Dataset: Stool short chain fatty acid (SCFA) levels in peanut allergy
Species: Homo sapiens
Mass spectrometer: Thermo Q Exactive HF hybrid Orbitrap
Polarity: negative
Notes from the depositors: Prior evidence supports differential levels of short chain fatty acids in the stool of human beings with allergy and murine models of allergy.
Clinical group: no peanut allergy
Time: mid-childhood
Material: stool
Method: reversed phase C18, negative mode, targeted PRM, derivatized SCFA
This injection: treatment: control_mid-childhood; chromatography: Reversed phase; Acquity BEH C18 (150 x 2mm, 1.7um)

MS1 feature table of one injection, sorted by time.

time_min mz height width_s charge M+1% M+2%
8.28 201.9319 6.5e3 52 - - -
8.28 267.8870 6.4e3 11 - - -
8.28 215.0922 6.3e3 29 - - -
8.28 245.1030 5.1e3 3 - - -
8.28 377.8673 5.1e3 7 - - -
8.29 325.9013 9.0e3 58 - - -
8.29 249.9049 6.9e3 21 - - -
8.29 445.1118 2.1e4 2 1 27 -
8.29 235.9907 9.8e3 11 - - -
8.29 345.9019 6.0e3 4 - - -
8.30 181.9465 1.5e4 29 - - -
8.30 322.1602 1.3e4 4 - - -
8.30 181.9370 8.8e3 35 - - -
8.30 190.8878 6.9e3 43 - - -
8.30 169.0498 5.4e3 5 - - -
8.30 229.1079 9.5e3 61 - - -
8.30 187.9412 7.0e3 60 - - -
8.30 229.1636 6.2e3 3 - - -
8.30 234.7613 5.1e3 4 - - -
8.30 180.8123 5.0e3 6 - - -
8.31 171.1019 1.1e4 26 - - -
8.31 242.8746 8.6e3 4 - - -
8.31 159.8930 5.1e3 8 - - -
8.31 297.1167 1.5e4 5 - - -
8.31 209.8334 1.4e4 59 - - -
8.31 294.9854 8.0e3 5 - - -
8.31 210.9495 5.4e3 4 - - -
8.32 171.8310 7.7e3 7 - - -
8.32 219.8623 5.2e3 12 - - -
8.32 295.8818 5.0e3 7 - - -
8.32 323.0572 2.2e4 9 - - -
8.32 466.1119 8.1e3 2 - - -
8.32 296.1480 5.9e3 3 - - -
8.33 343.9062 1.6e4 64 - - -
8.33 391.0451 5.5e3 5 - - -
8.33 280.0940 7.6e3 3 - - -
8.33 156.0657 5.4e3 7 - - -
8.33 306.9377 5.3e3 3 - - -
8.33 322.8932 5.2e3 4 - - -
8.34 154.8976 1.2e4 62 - - -
8.34 230.8997 1.1e4 61 - - -
8.34 294.1098 8.6e3 4 - - -
8.34 299.0265 7.8e3 2 - - -
8.34 180.9300 7.2e3 6 - - -
8.34 309.8703 6.7e3 53 - - -
8.34 235.8621 8.1e3 2 - - -
8.34 162.9117 5.3e3 23 - - -
8.35 392.8699 5.5e3 8 - - -
8.35 229.1443 5.3e3 6 - - -
8.35 239.9349 5.2e3 7 - - -
8.36 273.9185 1.0e4 60 - - -
8.36 307.1414 8.0e3 2 - - -
8.37 241.8824 1.5e4 60 - - -
8.37 288.9006 6.0e3 58 - - -
8.37 233.9466 9.7e3 62 - - -
8.37 292.9869 8.9e3 33 - - -
8.37 309.8798 1.3e4 61 - - -
8.37 174.9148 1.1e4 4 - - -
8.37 463.1225 7.1e3 2 - - -
8.37 210.9832 6.3e3 27 - - -
8.37 179.9020 6.1e3 15 - - -
8.37 358.8612 5.3e3 9 - - -
8.39 261.0591 9.8e3 5 - - -
8.39 185.0425 8.9e3 39 - - -
8.39 367.9068 6.8e3 3 - - -
8.39 160.8412 5.6e3 36 - - -
8.39 222.9060 5.5e3 10 - - -
8.39 273.9235 5.4e3 4 - - -
8.39 286.9123 5.2e3 3 - - -
8.39 301.9345 5.1e3 6 - - -
8.39 247.9237 1.3e4 61 - - -
8.39 199.8991 1.3e4 61 - - -
8.39 171.8314 7.2e3 4 - - -
8.39 356.1623 5.8e3 7 - - -
8.39 341.1066 1.1e4 13 - - -
8.39 257.1395 1.0e4 7 - - -
8.39 156.8945 9.1e3 15 - - -
8.39 180.9296 7.5e3 5 - - -
8.39 190.0140 7.1e3 2 - - -
8.39 458.2051 6.7e3 2 - - -
8.39 166.9259 6.2e3 37 - - -
8.39 266.9101 6.2e3 31 - - -
8.39 345.9020 6.1e3 54 - - -
8.39 215.9262 5.3e3 10 - - -
8.39 389.8919 5.2e3 22 - - -
8.40 231.0872 5.4e3 9 - - -
8.40 355.1225 5.2e3 3 - - -
8.40 373.9054 5.2e3 5 - - -
8.41 159.9810 7.0e3 59 - - -
8.41 254.9057 5.6e3 26 - - -
8.41 379.1936 2.0e4 2 - - -
8.41 385.9762 1.4e4 3 - - -
8.41 323.9095 1.1e4 61 - - -
8.41 425.1257 8.4e3 17 - - -
8.41 345.8644 5.1e3 10 - - -
8.41 156.9149 5.0e3 11 - - -
8.42 352.1746 1.3e4 3 - - -
8.42 235.8619 9.0e3 5 - - -
8.42 305.9178 7.8e3 58 - - -
8.42 295.8819 5.9e3 14 - - -
8.42 409.1306 5.7e3 4 - - -
8.42 185.0812 1.2e4 19 - - -
8.42 315.1915 1.1e4 3 - - -
8.42 191.1072 5.5e3 3 - - -
8.42 384.1855 5.4e3 2 - - -
8.43 207.0659 1.0e4 10 - - -
8.43 210.9367 6.3e3 41 - - -
8.43 255.0333 5.2e3 13 - - -
8.43 175.0604 5.0e3 4 - - -
8.43 253.9551 1.5e4 63 - - -
8.43 259.1552 1.1e4 4 - - -
8.43 242.8746 7.1e3 8 - - -
8.43 325.1117 9.9e3 9 - - -
8.43 250.9648 8.9e3 59 - - -
8.43 365.8894 6.9e3 7 - - -
8.43 171.8312 6.9e3 2 - - -
8.43 387.1149 4.9e3 4 - - -
8.44 338.0997 1.7e4 3 - - -
8.44 322.1602 1.2e4 4 - - -
8.44 265.1480 5.1e3 11 - - -
8.44 288.9535 7.0e3 60 - - -
8.45 462.8797 5.2e3 6 - - -
8.45 241.8920 2.2e4 62 - - -
8.45 171.8306 5.9e3 3 - - -
8.46 398.8869 6.6e3 14 - - -
8.46 359.8714 1.1e4 62 - - -
8.46 339.1638 6.9e3 55 - - -
8.46 316.8970 6.3e3 10 - - -
8.46 317.8924 5.9e3 17 - - -
8.47 174.9138 1.4e4 4 - - -
8.47 316.9061 8.7e3 23 - - -
8.47 327.1638 5.3e3 10 - - -
8.47 385.9393 5.2e3 30 - - -
8.47 411.1463 2.0e4 5 - - -
8.47 353.1431 1.2e4 5 - - -
8.48 388.1710 8.0e3 3 - - -
8.48 180.9289 6.9e3 8 - - -
8.48 259.1188 5.3e3 10 - - -
8.48 462.1314 5.2e3 2 - - -
8.48 345.1710 5.0e3 5 - - -
8.49 243.1600 7.7e3 12 - - -
8.49 204.9663 6.0e3 53 - - -
8.49 265.8511 1.5e4 60 - - -
8.49 267.9089 8.8e3 58 - - -
8.49 458.2050 7.9e3 2 - - -
8.49 187.0137 5.7e3 26 - - -
8.49 356.1622 5.5e3 2 - - -
8.49 267.8870 5.3e3 6 - - -
8.50 271.1190 5.7e3 10 - - -
8.50 339.9086 9.3e3 29 - - -
8.50 300.0991 7.8e3 3 - - -
8.50 171.8313 7.1e3 4 - - -
8.50 223.2012 6.5e3 2 - - -
8.51 174.9961 1.3e4 4 - - -
8.51 169.0498 5.2e3 3 - - -
8.51 187.8882 5.1e3 5 - - -
8.51 265.8900 1.5e4 59 - - -
8.51 390.9017 5.7e3 7 - - -
8.51 386.8626 5.5e3 14 - - -
8.52 444.8915 6.1e3 19 - - -
8.52 310.1604 6.6e3 3 - - -
8.52 172.8295 6.2e3 5 - - -
8.52 212.9105 5.8e3 7 - - -
8.52 430.8609 5.3e3 7 - - -
8.52 219.8623 4.9e3 2 - - -
8.53 180.9300 6.6e3 2 - - -
8.53 171.0193 6.6e3 3 - - -
8.53 271.1553 5.1e3 6 - - -
8.54 171.8311 6.2e3 4 - - -
8.54 239.1287 5.2e3 18 - - -
8.54 351.9012 5.0e3 6 - - -
8.54 307.1414 1.7e4 3 - - -
8.54 235.8607 9.3e3 4 - - -
8.54 322.9045 7.9e3 36 - - -
8.54 366.8752 5.8e3 2 - - -
8.54 174.9141 1.3e4 4 - - -
8.54 327.9741 1.0e4 60 - - -
8.54 210.9495 5.1e3 8 - - -
8.55 357.1056 2.3e4 4 - - -
8.55 391.0008 6.5e3 2 - - -
8.55 352.8726 5.6e3 3 - - -
8.56 330.0865 1.4e4 3 - - -
8.56 255.1239 1.3e4 13 - - -
8.56 468.8971 6.7e3 21 - - -
8.56 365.8894 6.2e3 13 - - -
8.56 314.9242 5.1e3 16 - - -
8.56 255.0333 5.1e3 26 - - -
8.56 373.9054 4.9e3 2 - - -
8.57 217.8652 2.5e4 60 - - -
8.57 252.1151 6.6e3 2 - - -
8.57 377.8673 5.7e3 9 - - -
8.57 331.1553 7.7e3 8 - - -
8.57 369.8611 5.4e3 17 - - -
8.57 298.1205 5.0e3 4 - - -
8.57 462.8797 5.6e3 5 - - -
8.58 322.8933 5.0e3 2 - - -
8.58 274.9604 8.7e3 60 - - -
8.59 180.9294 7.4e3 3 - - -
8.59 299.0959 5.4e3 7 - - -
8.59 318.8751 8.9e3 23 - - -
